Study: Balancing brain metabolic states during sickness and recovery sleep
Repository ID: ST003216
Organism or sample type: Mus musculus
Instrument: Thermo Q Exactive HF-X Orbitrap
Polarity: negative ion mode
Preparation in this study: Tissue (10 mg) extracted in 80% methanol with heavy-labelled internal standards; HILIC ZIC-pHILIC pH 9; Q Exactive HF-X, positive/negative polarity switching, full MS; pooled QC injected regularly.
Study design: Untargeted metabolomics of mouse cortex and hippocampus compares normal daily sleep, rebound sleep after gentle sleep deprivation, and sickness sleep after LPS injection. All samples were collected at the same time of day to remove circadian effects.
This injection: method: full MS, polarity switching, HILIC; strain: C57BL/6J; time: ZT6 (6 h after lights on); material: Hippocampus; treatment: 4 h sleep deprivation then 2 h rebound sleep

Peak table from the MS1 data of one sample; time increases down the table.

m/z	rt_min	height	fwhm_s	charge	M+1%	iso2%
464.763	16.18	1.4e6	6	-	-	-
161.957	16.18	9.0e5	9	-	-	-
304.869	16.18	8.7e5	7	-	-	-
504.756	16.18	5.7e5	4	-	-	-
296.895	16.18	5.4e5	9	-	-	-
412.799	16.18	5.0e5	6	-	-	-
586.702	16.18	4.7e5	4	-	-	-
466.761	16.18	3.8e5	3	-	-	-
174.938	16.18	3.6e5	4	-	-	-
342.825	16.19	3.8e6	6	-	-	-
398.792	16.19	1.7e6	6	-	-	-
290.861	16.19	1.2e6	9	-	-	-
344.823	16.19	7.6e5	6	-	-	-
400.790	16.19	4.7e5	7	-	-	-
520.730	16.19	4.5e5	4	-	-	-
252.905	16.19	4.3e5	9	-	-	-
602.676	16.19	3.4e5	4	-	-	-
128.035	16.21	4.6e6	20	-	-	-
138.020	16.21	3.2e6	3	-	-	-
78.959	16.21	2.7e6	4	-	-	-
129.092	16.21	2.3e6	7	-	-	-
320.843	16.21	1.8e6	8	-	-	-
480.737	16.21	1.3e6	6	-	-	-
194.908	16.21	1.2e6	9	-	-	-
372.806	16.21	6.4e5	8	-	-	-
282.887	16.21	5.9e5	8	-	-	-
482.735	16.21	4.8e5	7	-	-	-
536.704	16.21	3.9e5	7	-	-	-
160.945	16.21	3.8e5	7	-	-	-
322.841	16.21	3.7e5	8	-	-	-
358.799	16.23	4.7e6	8	1	4	23
143.108	16.23	2.9e6	4	-	-	-
112.051	16.23	2.1e6	61	1	5	-
414.766	16.23	2.1e6	8	-	-	-
416.764	16.23	7.3e5	8	-	-	-
498.709	16.23	7.1e5	7	-	-	-
174.937	16.23	4.1e5	44	-	-	-
115.076	16.25	4.5e6	6	-	-	-
101.061	16.25	3.5e6	4	-	-	-
177.931	16.25	1.9e6	7	-	-	-
496.711	16.25	1.6e6	9	-	-	-
141.973	16.25	1.0e6	13	-	-	-
119.001	16.25	9.6e5	12	-	-	-
420.800	16.25	5.4e5	8	-	-	-
596.668	16.25	4.6e5	10	-	-	-
634.624	16.25	4.5e5	9	-	-	-
552.678	16.25	4.1e5	10	-	-	-
458.756	16.25	3.8e5	9	-	-	-
93.034	16.27	3.6e6	7	-	-	-
87.045	16.27	3.1e6	18	-	-	-
216.916	16.27	2.4e6	11	-	-	-
254.872	16.27	1.1e6	9	-	-	-
97.984	16.27	6.1e5	13	-	-	-
183.965	16.27	5.9e5	13	-	-	-
240.857	16.27	5.6e5	11	-	-	-
242.895	16.27	5.4e5	11	-	-	-
568.652	16.27	4.9e5	12	-	-	-
300.859	16.27	4.6e5	12	-	-	-
308.833	16.27	4.5e5	18	-	-	-
378.769	16.27	3.4e5	10	-	-	-
298.861	16.29	2.2e6	10	-	-	-
398.817	16.29	9.5e5	10	-	-	-
74.968	16.29	8.3e5	10	-	-	-
210.882	16.29	6.2e5	10	-	-	-
360.862	16.29	4.4e5	11	-	-	-
250.868	16.31	3.5e6	11	-	-	-
138.941	16.31	3.2e6	8	-	-	-
430.739	16.31	2.7e6	11	1	4	43
388.780	16.31	1.2e6	17	-	-	-
438.771	16.31	6.1e5	10	-	-	-
172.926	16.31	6.1e5	13	-	-	-
612.642	16.31	5.9e5	10	1	16	55
174.952	16.31	5.2e5	21	-	-	-
450.781	16.31	4.7e5	17	-	-	-
160.945	16.31	4.7e5	10	-	-	-
536.730	16.31	4.6e5	10	-	-	-
160.965	16.31	4.1e5	11	-	-	-
390.779	16.31	3.5e5	18	-	-	-
236.854	16.31	3.3e5	11	-	-	-
115.076	16.33	4.3e6	7	-	-	-
512.685	16.33	2.0e6	11	1	5	51
306.835	16.33	1.8e6	19	-	-	-
436.773	16.33	1.6e6	11	-	-	-
312.869	16.33	1.6e6	19	-	-	-
474.729	16.33	8.2e5	11	-	-	-
650.598	16.33	5.6e5	10	-	-	-
526.693	16.33	5.3e5	15	-	-	-
564.649	16.33	4.6e5	14	-	-	-
476.727	16.33	3.3e5	11	-	-	-
101.061	16.34	4.1e6	7	-	-	-
138.020	16.34	3.5e6	15	-	-	-
143.108	16.34	3.0e6	18	-	-	-
129.092	16.34	2.3e6	18	-	-	-
350.825	16.34	1.2e6	18	-	-	-
252.866	16.34	5.5e5	18	-	-	-
162.947	16.36	3.4e6	7	-	-	-
444.747	16.36	6.2e5	15	-	-	-
488.737	16.36	3.4e5	17	-	-	-
121.029	16.38	3.8e6	21	-	-	-
78.959	16.38	3.0e6	19	-	-	-
84.009	16.38	1.5e6	14	-	-	-
115.076	16.44	4.3e6	5	-	-	-
100.986	16.44	1.1e6	17	-	-	-
174.952	16.44	5.7e5	11	-	-	-
540.700	16.44	4.1e5	7	-	-	-
428.773	16.46	4.2e5	10	-	-	-
502.744	16.48	6.8e5	8	-	-	-
138.020	16.49	3.5e6	6	-	-	-
464.788	16.49	1.3e6	8	1	7	18
134.047	16.49	1.0e6	9	-	-	-
102.056	16.49	6.8e5	151	-	-	-
95.980	16.49	4.1e5	182	-	-	-
524.726	16.49	3.5e5	8	-	-	-
426.832	16.51	1.5e6	10	-	-	-
448.814	16.51	1.2e6	10	-	-	-
290.861	16.51	1.0e6	10	-	-	-
486.770	16.51	6.4e5	7	-	-	-
640.753	16.51	4.5e5	8	-	-	-
115.076	16.53	4.5e6	9	-	-	-
602.797	16.53	5.4e5	15	-	-	-
94.990	16.55	2.4e6	12	-	-	-
234.894	16.55	1.1e6	18	-	-	-
624.779	16.55	4.9e5	11	-	-	-
128.035	16.57	4.2e6	18	-	-	-
101.061	16.57	3.9e6	15	-	-	-
138.020	16.57	3.4e6	6	-	-	-
388.876	16.57	1.7e6	35	1	5	-
432.840	16.57	6.4e5	15	-	-	-
274.887	16.57	4.9e5	16	-	-	-
410.858	16.59	1.5e6	26	-	-	-
586.823	16.59	9.0e5	33	-	-	-
191.020	16.59	4.9e5	153	-	-	-
160.949	16.61	1.7e6	9	-	-	-
174.937	16.61	9.1e5	25	-	-	-
171.139	16.63	1.4e6	58	-	-	-
174.952	16.63	8.3e5	18	-	-	-
176.961	16.65	1.4e6	19	-	-	-
174.952	16.65	9.7e5	20	-	-	-
608.805	16.65	4.0e5	25	-	-	-
219.175	16.66	3.3e6	58	-	-	-
78.959	16.66	3.1e6	9	-	-	-
94.990	16.66	2.4e6	8	-	-	-
129.092	16.66	2.4e6	11	-	-	-
96.970	16.66	1.8e6	10	-	-	-
564.841	16.66	1.0e6	63	-	-	-
89.024	16.66	9.6e5	6	-	-	-
218.920	16.66	4.5e5	32	-	-	-
101.061	16.68	3.9e6	5	-	-	-
112.052	16.68	1.9e6	12	-	-	-
93.001	16.68	7.8e5	105	-	-	-
128.035	16.70	4.2e6	11	-	-	-
143.108	16.70	3.2e6	16	-	-	-
174.976	16.70	8.8e5	20	-	-	-
106.041	16.70	3.7e5	6	-	-	-
174.977	16.72	3.7e5	12	-	-	-
84.009	16.74	1.5e6	15	-	-	-
174.962	16.74	4.4e5	7	-	-	-
157.123	16.78	4.0e6	41	-	-	-
219.175	16.78	3.4e6	5	-	-	-
73.029	16.78	2.0e6	14	-	-	-
87.045	16.80	3.2e6	32	-	-	-
100.986	16.80	8.0e5	26	-	-	-
94.981	16.81	4.7e6	24	-	-	-
93.034	16.81	4.0e6	35	-	-	-
171.139	16.81	1.4e6	11	-	-	-
134.047	16.81	1.1e6	23	-	-	-
93.001	16.81	8.1e5	9	-	-	-
570.848	16.81	6.9e5	50	-	-	-
116.928	16.81	6.1e5	55	-	-	-
174.964	16.81	3.4e5	6	-	-	-
138.020	16.83	3.7e6	15	-	-	-
78.959	16.83	3.2e6	19	-	-	-
129.092	16.83	2.5e6	9	-	-	-
394.884	16.83	9.3e5	50	-	-	-
174.975	16.85	8.0e5	15	-	-	-
96.970	16.87	2.0e6	9	-	-	-
138.020	16.91	3.4e6	9	-	-	-
372.902	16.91	3.4e6	113	-	-	-
143.108	16.91	3.1e6	9	-	-	-
129.092	16.91	2.3e6	3	-	-	-
176.961	16.91	1.4e6	6	-	-	-
174.952	16.91	1.0e6	29	-	-	-
157.123	16.93	4.3e6	18	-	-	-
171.139	16.93	1.6e6	7	-	-	-
93.001	16.93	7.9e5	7	-	-	-
156.948	16.93	6.4e5	7	-	-	-
157.949	16.93	3.6e5	152	-	-	-
121.029	16.95	4.0e6	11	-	-	-
93.035	16.97	4.1e6	7	-	-	-
129.092	16.97	2.5e6	10	-	-	-
89.024	16.97	9.2e5	3	-	-	-
212.912	17.00	2.3e6	23	-	-	-
548.867	17.00	2.3e6	144	1	5	-
214.937	17.00	9.9e5	43	-	-	-
93.001	17.00	7.6e5	7	-	-	-
724.833	17.00	4.8e5	96	-	-	-
176.936	17.00	3.8e5	153	-	-	-
129.092	17.04	2.1e6	5	-	-	-
87.045	17.06	3.1e6	20	-	-	-
174.974	17.06	5.6e5	5	-	-	-
171.139	17.08	1.4e6	11	-	-	-
143.108	17.10	3.1e6	8	-	-	-
96.969	17.10	1.8e6	5	-	-	-
112.051	17.12	1.8e6	5	-	-	-
275.882	17.12	7.1e5	143	-	-	-
121.029	17.13	4.0e6	8	-	-	-
84.009	17.13	1.4e6	8	-	-	-
100.986	17.13	5.0e5	34	-	-	-
272.887	17.13	3.3e5	144	-	-	-
101.061	17.17	4.2e6	20	-	-	-
138.019	17.17	3.6e6	11	-	-	-
196.939	17.19	4.3e6	26	-	-	-
94.990	17.19	2.5e6	15	-	-	-
129.092	17.19	2.4e6	11	-	-	-
96.969	17.19	1.7e6	5	-	-	-
93.001	17.19	9.0e5	9	-	-	-
238.892	17.19	6.8e5	149	-	-	-
78.959	17.21	3.2e6	14	-	-	-
84.009	17.21	1.3e6	8	-	-	-
174.953	17.21	8.6e5	34	-	-	-
93.034	17.25	3.9e6	16	-	-	-
171.139	17.25	1.5e6	10	-	-	-
128.035	17.27	4.5e6	41	-	-	-
129.092	17.27	2.5e6	23	-	-	-
73.029	17.27	1.9e6	14	-	-	-
96.970	17.27	1.8e6	6	-	-	-
89.024	17.27	9.8e5	23	-	-	-
138.020	17.28	3.7e6	7	-	-	-
112.052	17.28	2.1e6	23	-	-	-
176.961	17.28	1.6e6	30	-	-	-
143.108	17.30	3.4e6	11	-	-	-
174.952	17.30	9.3e5	25	-	-	-
93.034	17.32	4.0e6	7	-	-	-
115.040	17.32	8.4e5	68	-	-	-
121.029	17.34	4.0e6	23	-	-	-
157.123	17.36	4.5e6	25	-	-	-
78.959	17.45	3.4e6	8	-	-	-
94.990	17.45	2.5e6	6	-	-	-
171.139	17.47	1.5e6	18	-	-	-
174.975	17.49	8.5e5	9	-	-	-
73.029	17.51	1.9e6	11	-	-	-
84.009	17.51	1.5e6	26	-	-	-
115.076	17.53	4.6e6	9	-	-	-
101.061	17.53	4.1e6	12	-	-	-
78.959	17.53	3.3e6	6	-	-	-
351.924	17.53	8.2e5	142	-	-	-
93.001	17.53	7.9e5	19	-	-	-
138.020	17.55	3.5e6	16	-	-	-
134.047	17.55	8.8e5	5	-	-	-
272.924	17.57	8.4e5	139	-	-	-
256.871	17.57	3.6e5	148	-	-	-
214.937	17.59	1.1e6	108	-	-	-
174.953	17.59	9.0e5	7	-	-	-
94.993	17.59	4.1e5	9	-	-	-
174.952	17.60	9.6e5	28	-	-	-
174.975	17.60	8.5e5	5	-	-	-
138.020	17.64	3.7e6	11	-	-	-
219.175	17.64	3.6e6	39	-	-	-
78.959	17.64	3.1e6	11	-	-	-
94.990	17.64	2.3e6	21	-	-	-
332.910	17.64	4.1e5	140	-	-	-
121.029	17.66	4.2e6	15	-	-	-
101.061	17.66	4.1e6	10	-	-	-
96.970	17.66	1.9e6	6	-	-	-
176.961	17.66	1.5e6	28	-	-	-
174.960	17.66	9.5e5	94	-	-	-
87.045	17.68	3.2e6	15	-	-	-
174.975	17.68	8.6e5	19	-	-	-
174.938	17.70	8.5e5	15	-	-	-
196.938	17.72	3.1e6	11	1	2	-
94.981	17.74	4.6e6	15	-	-	-
115.076	17.75	4.7e6	11	-	-	-
143.108	17.75	3.0e6	6	-	-	-
73.029	17.77	1.9e6	16	-	-	-
94.981	17.79	4.0e6	6	-	-	-
157.123	17.81	4.5e6	25	-	-	-
101.061	17.81	4.0e6	6	-	-	-
138.020	17.81	3.5e6	6	-	-	-
219.175	17.81	3.5e6	11	-	-	-
87.045	17.81	3.3e6	9	-	-	-
143.108	17.81	3.2e6	14	-	-	-
84.009	17.81	1.6e6	6	-	-	-
352.925	17.81	8.4e5	143	-	-	-
96.970	17.83	1.9e6	16	-	-	-
106.041	17.83	4.8e5	7	-	-	-
93.034	17.87	4.0e6	33	-	-	-
121.029	17.89	4.1e6	11	-	-	-
94.990	17.89	2.0e6	6	-	-	-
174.952	17.89	1.0e6	23	-	-	-
174.962	17.90	7.2e5	18	-	-	-
73.029	17.92	1.8e6	10	-	-	-
128.035	17.94	4.1e6	8	-	-	-
196.939	17.94	2.9e6	6	-	-	-
129.092	17.96	2.6e6	34	-	-	-
84.009	17.96	1.5e6	10	-	-	-
89.024	17.96	8.8e5	15	-	-	-
548.854	17.96	4.7e5	121	-	-	-
93.035	17.98	4.2e6	17	-	-	-
174.976	17.98	8.1e5	14	-	-	-
138.020	18.00	3.8e6	8	-	-	-
78.959	18.00	3.0e6	12	-	-	-
115.040	18.00	8.4e5	25	-	-	-
101.061	18.04	4.0e6	14	-	-	-
128.035	18.05	4.1e6	10	-	-	-
121.029	18.05	3.9e6	7	-	-	-
171.139	18.05	1.6e6	16	-	-	-
84.009	18.05	1.3e6	6	-	-	-
179.056	18.05	5.5e5	64	-	-	-
174.964	18.05	3.4e5	6	-	-	-
157.123	18.07	4.2e6	12	-	-	-
219.175	18.07	3.4e6	8	-	-	-
87.045	18.07	3.1e6	6	-	-	-
94.990	18.07	2.3e6	5	-	-	-
112.052	18.07	1.7e6	9	-	-	-
158.950	18.07	3.4e5	151	-	-	-
143.108	18.09	3.1e6	8	-	-	-
176.961	18.09	1.4e6	14	-	-	-
116.928	18.09	5.8e5	50	-	-	-
174.938	18.13	8.0e5	26	-	-	-
101.061	18.15	3.9e6	6	-	-	-
138.020	18.17	3.5e6	6	-	-	-
94.990	18.19	2.2e6	7	-	-	-
216.925	18.19	7.6e5	103	-	-	-
128.035	18.21	4.1e6	10	-	-	-
78.959	18.21	2.9e6	14	-	-	-
94.991	18.22	1.8e6	3	-	-	-
112.052	18.22	1.8e6	15	-	-	-
171.139	18.24	1.6e6	12	-	-	-
121.029	18.26	4.1e6	17	-	-	-
101.061	18.26	4.0e6	6	-	-	-
93.035	18.26	4.0e6	5	-	-	-
174.952	18.26	1.1e6	15	-	-	-
143.108	18.28	3.1e6	12	-	-	-
73.029	18.32	1.8e6	9	-	-	-
171.139	18.34	1.4e6	6	-	-	-
115.040	18.34	8.6e5	19	-	-	-
138.020	18.36	3.7e6	12	-	-	-
174.952	18.36	8.1e5	28	-	-	-
115.076	18.39	4.6e6	30	-	-	-
129.092	18.39	2.4e6	17	-	-	-
96.969	18.39	1.9e6	5	-	-	-
84.009	18.39	1.5e6	32	-	-	-
89.024	18.39	9.5e5	12	-	-	-
174.975	18.39	7.9e5	25	-	-	-
109.041	18.39	5.8e5	11	-	-	-
106.041	18.39	4.7e5	8	-	-	-
94.981	18.41	4.6e6	27	-	-	-
143.108	18.41	3.0e6	7	-	-	-
112.052	18.41	1.8e6	9	-	-	-
176.961	18.41	1.5e6	16	-	-	-
171.139	18.41	1.5e6	6	-	-	-
374.866	18.41	6.0e5	124	-	-	-
174.974	18.41	6.0e5	9	-	-	-
83.025	18.41	4.9e5	10	-	-	-
166.994	18.47	1.2e6	51	-	-	-
157.123	18.49	4.4e6	26	-	-	-
138.020	18.56	3.6e6	6	-	-	-
129.092	18.58	2.4e6	12	-	-	-
93.001	18.58	9.9e5	24	-	-	-
115.040	18.58	8.2e5	6	-	-	-
174.938	18.58	8.2e5	38	-	-	-
550.830	18.58	5.7e5	108	-	-	-
93.034	18.60	4.2e6	30	-	-	-
87.045	18.60	3.2e6	42	-	-	-
94.991	18.60	2.2e6	7	-	-	-
73.029	18.60	1.9e6	15	-	-	-
392.877	18.60	1.5e6	138	-	-	-
89.024	18.60	8.8e5	5	-	-	-
128.035	18.62	4.2e6	11	-	-	-
121.029	18.62	4.1e6	16	-	-	-
101.061	18.62	4.0e6	26	-	-	-
219.175	18.62	3.5e6	17	-	-	-
374.878	18.62	1.7e6	82	-	-	-
358.906	18.62	4.8e5	127	-	-	-
143.108	18.64	3.1e6	10	-	-	-
78.959	18.64	3.1e6	20	-	-	-
94.990	18.64	2.2e6	18	-	-	-
112.052	18.64	1.9e6	20	-	-	-
176.961	18.64	1.5e6	14	-	-	-
134.047	18.64	1.0e6	10	-	-	-
138.020	18.66	3.8e6	6	-	-	-
96.970	18.66	1.9e6	23	-	-	-
157.123	18.69	4.4e6	12	-	-	-
726.794	18.69	1.2e6	103	1	11	-
174.952	18.69	1.0e6	19	-	-	-
94.993	18.69	7.0e5	9	-	-	-
702.849	18.69	6.0e5	113	-	-	-
101.061	18.77	3.9e6	8	-	-	-
128.035	18.79	4.1e6	8	-	-	-
176.961	18.79	1.5e6	17	-	-	-
94.993	18.79	8.2e5	15	-	-	-
174.975	18.79	7.7e5	12	-	-	-
151.040	18.79	6.6e5	113	-	-	-
121.029	18.81	4.2e6	12	-	-	-
84.009	18.81	1.3e6	6	-	-	-
89.024	18.81	9.9e5	21	-	-	-
115.076	18.83	4.5e6	7	-	-	-
94.981	18.83	4.5e6	8	-	-	-
174.952	18.83	7.9e5	20	-	-	-
372.890	18.83	6.1e5	132	-	-	-
